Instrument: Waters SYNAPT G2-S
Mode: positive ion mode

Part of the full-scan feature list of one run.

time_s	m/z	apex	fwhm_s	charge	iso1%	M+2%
169	254.078	6.3e2	8	-	-	-
169	240.120	5.9e2	7	-	-	-
169	419.053	5.4e2	4	-	-	-
170	243.944	1.8e3	7	-	-	-
170	292.151	1.6e3	7	1	31	-
170	206.079	1.3e3	6	-	-	-
170	314.091	1.3e3	8	1	24	-
170	211.996	1.2e3	5	-	-	-
170	432.950	1.2e3	6	-	-	-
170	226.038	1.0e3	15	-	-	-
170	248.127	8.4e2	6	-	-	-
170	308.147	8.2e2	8	-	-	-
170	218.012	6.7e2	7	-	-	-
170	448.925	6.5e2	6	-	-	-
170	257.095	6.5e2	5	-	-	-
170	224.127	6.4e2	10	-	-	-
170	198.043	5.4e2	16	-	-	-
170	330.227	5.2e2	11	-	-	-
170	402.283	5.0e2	8	-	-	-
170	326.036	4.9e2	7	-	-	-
171	227.970	1.3e3	6	-	-	-
171	416.976	9.5e2	5	-	-	-
171	410.959	8.3e2	5	-	-	-
171	181.122	6.9e2	9	-	-	-
172	399.126	1.3e3	10	1	26	-
172	175.071	1.1e3	12	-	-	-
172	177.128	9.4e2	8	-	-	-
172	305.302	9.3e2	20	-	-	-
172	127.122	7.4e2	5	-	-	-
172	191.121	7.1e2	6	-	-	-
172	208.180	5.6e2	5	-	-	-
173	258.107	6.4e2	5	-	-	-
173	147.059	5.2e2	5	-	-	-
174	400.268	1.0e3	8	-	-	-
174	260.185	6.3e2	7	-	-	-
175	313.070	1.1e3	12	-	-	-
175	226.182	5.7e2	6	-	-	-
175	204.063	5.6e2	8	-	-	-
176	489.101	8.1e2	12	1	38	-
177	209.128	1.0e3	10	-	-	-
178	372.237	2.4e3	9	1	13	-
178	208.096	1.6e3	5	-	-	-
178	248.090	1.5e3	5	1	20	-
178	122.060	1.2e3	10	-	-	-
178	127.086	1.1e3	13	-	-	-
178	108.045	7.4e2	6	-	-	-
178	425.157	6.2e2	6	-	-	-
178	204.068	5.4e2	5	-	-	-
180	126.055	2.7e3	9	1	9	-
180	181.061	2.6e3	5	-	-	-
180	135.055	2.4e3	5	-	-	-
180	259.096	1.5e3	12	-	-	-
180	158.060	1.3e3	6	-	-	-
180	106.029	1.2e3	9	-	-	-
180	216.123	9.7e2	10	-	-	-
180	120.044	9.7e2	6	-	-	-
180	166.086	9.1e2	6	-	-	-
180	269.095	8.7e2	7	-	-	-
180	178.089	7.6e2	16	-	-	-
180	128.070	7.6e2	12	-	-	-
180	182.116	7.0e2	11	-	-	-
180	232.117	6.4e2	7	-	-	-
180	350.123	6.2e2	5	-	-	-
180	198.112	5.9e2	8	-	-	-
180	305.305	5.7e2	9	-	-	-
180	180.138	5.6e2	5	-	-	-
180	174.092	5.4e2	8	-	-	-
180	435.128	5.4e2	8	-	-	-
180	168.102	5.2e2	19	-	-	-
180	836.239	5.1e2	35	1	47	-
180	187.087	4.9e2	6	-	-	-
181	190.122	2.1e3	8	-	-	-
181	834.239	2.0e3	12	-	-	-
181	187.123	2.0e3	7	-	-	-
181	164.082	1.3e3	6	-	-	-
181	100.075	9.9e2	7	-	-	-
181	175.148	8.4e2	9	-	-	-
181	133.101	6.8e2	9	-	-	-
181	218.102	6.1e2	5	-	-	-
181	109.101	5.5e2	6	-	-	-
181	137.071	5.4e2	7	-	-	-
181	140.108	5.2e2	13	-	-	-
182	195.113	2.4e3	4	-	-	-
182	760.220	2.1e3	16	-	-	-
182	179.118	7.2e2	8	-	-	-
182	285.076	5.1e2	10	-	-	-
183	203.052	1.0e3	7	-	-	-
183	835.230	5.6e2	13	-	-	-
184	269.080	7.6e2	11	-	-	-
184	445.112	6.4e2	12	-	-	-
186	126.022	1.5e3	13	-	-	-
190	146.118	1.3e3	4	-	-	-
190	819.071	1.1e3	11	-	-	-
190	470.557	7.2e2	11	-	-	-
190	271.096	5.0e2	6	-	-	-
191	711.067	1.2e3	11	-	-	-
191	450.046	1.0e3	12	-	-	-
191	418.553	6.0e2	11	-	-	-
192	713.064	1.9e3	12	-	-	-
192	391.052	1.2e3	16	1	31	-
192	471.555	9.7e2	13	-	-	-
192	687.200	8.5e2	38	1	66	-
192	819.735	6.9e2	9	-	-	-
192	311.548	5.5e2	10	-	-	-
192	419.551	5.3e2	10	-	-	-
192	794.569	5.3e2	10	-	-	-
193	715.061	1.3e3	11	1	50	-
193	712.066	1.2e3	14	-	-	-
193	339.048	1.0e3	10	-	-	-
193	473.552	9.7e2	10	-	-	-
193	551.059	9.3e2	14	-	-	-
193	550.061	7.9e2	10	-	-	-
193	179.040	7.4e2	14	-	-	-
193	709.068	7.3e2	3	-	-	-
193	177.044	6.9e2	12	-	-	-
193	660.062	6.0e2	8	-	-	-
194	497.058	2.4e3	12	1	30	-
194	606.060	2.1e3	10	-	-	-
194	605.061	2.0e3	13	-	-	-
194	336.053	1.7e3	14	-	-	-
194	608.057	1.3e3	10	-	-	-
194	342.044	1.3e3	10	-	-	-
194	472.554	1.2e3	12	-	-	-
194	609.055	1.1e3	9	-	-	-
194	603.064	8.9e2	11	-	-	-
194	739.565	5.2e2	4	-	-	-
196	245.113	1.9e3	9	1	12	-
196	100.075	1.4e3	5	-	-	-
197	164.037	8.4e2	5	-	-	-
197	114.055	8.0e2	3	-	-	-
197	149.096	7.9e2	7	-	-	-
197	178.053	7.7e2	6	-	-	-
197	218.101	7.2e2	8	-	-	-
197	145.028	6.7e2	5	-	-	-
197	365.100	6.3e2	9	-	-	-
197	164.071	5.9e2	8	-	-	-
197	138.055	5.5e2	12	-	-	-
198	172.097	2.6e3	6	-	-	-
198	273.075	2.4e3	14	-	-	-
198	137.060	2.3e3	4	-	-	-
198	280.137	2.3e3	4	-	-	-
198	123.044	1.8e3	12	-	-	-
198	174.091	1.7e3	5	-	-	-
198	308.104	1.6e3	10	-	-	-
198	255.134	1.6e3	10	1	25	-
198	419.132	1.4e3	13	1	30	-
198	160.042	1.3e3	5	-	-	-
198	350.123	1.3e3	6	-	-	-
198	238.127	1.3e3	5	-	-	-
198	209.128	1.1e3	25	-	-	-
198	205.097	1.1e3	6	-	-	-
198	126.091	1.1e3	5	-	-	-
198	118.065	1.0e3	7	-	-	-
198	519.112	1.0e3	6	1	25	-
198	128.071	9.9e2	8	-	-	-
198	170.081	9.8e2	10	-	-	-
198	273.181	7.8e2	4	-	-	-
198	205.132	7.4e2	6	-	-	-
198	148.076	7.0e2	7	-	-	-
198	254.102	6.5e2	7	-	-	-
198	253.117	6.4e2	10	-	-	-
198	459.089	5.5e2	5	-	-	-
198	254.139	5.4e2	4	-	-	-
198	178.086	5.4e2	32	-	-	-
198	283.122	5.4e2	10	-	-	-
198	207.076	5.1e2	7	-	-	-
198	138.091	5.0e2	8	-	-	-
199	441.114	1.9e3	11	-	-	-
199	239.139	1.7e3	5	-	-	-
199	104.107	1.5e3	5	-	-	-
199	266.138	1.2e3	18	1	16	-
199	226.144	1.1e3	6	-	-	-
199	835.238	1.0e3	36	-	-	-
199	271.128	9.6e2	4	-	-	-
199	265.154	8.5e2	16	-	-	-
199	267.102	7.4e2	10	-	-	-
199	211.107	7.3e2	6	-	-	-
199	458.092	7.0e2	8	-	-	-
199	135.080	6.4e2	8	-	-	-
199	173.107	5.8e2	15	-	-	-
199	339.122	4.9e2	9	-	-	-
200	833.239	2.0e3	42	-	-	-
200	302.196	8.6e2	21	-	-	-
200	225.110	6.2e2	8	-	-	-
200	158.117	6.0e2	9	-	-	-
200	551.630	4.9e2	33	-	-	-
201	313.070	2.8e3	7	1	19	-
201	489.101	2.5e3	4	1	26	-
201	334.337	1.8e3	35	-	-	-
201	288.066	1.8e3	5	-	-	-
201	305.303	1.0e3	33	-	-	-
201	449.107	1.0e3	11	-	-	-
201	200.035	8.2e2	4	-	-	-
201	208.169	7.1e2	43	-	-	-
201	309.113	5.8e2	9	-	-	-
201	221.128	5.4e2	13	-	-	-
201	226.180	5.2e2	22	-	-	-
202	150.091	9.7e2	13	-	-	-
202	196.096	8.3e2	20	-	-	-
202	269.094	7.1e2	12	-	-	-
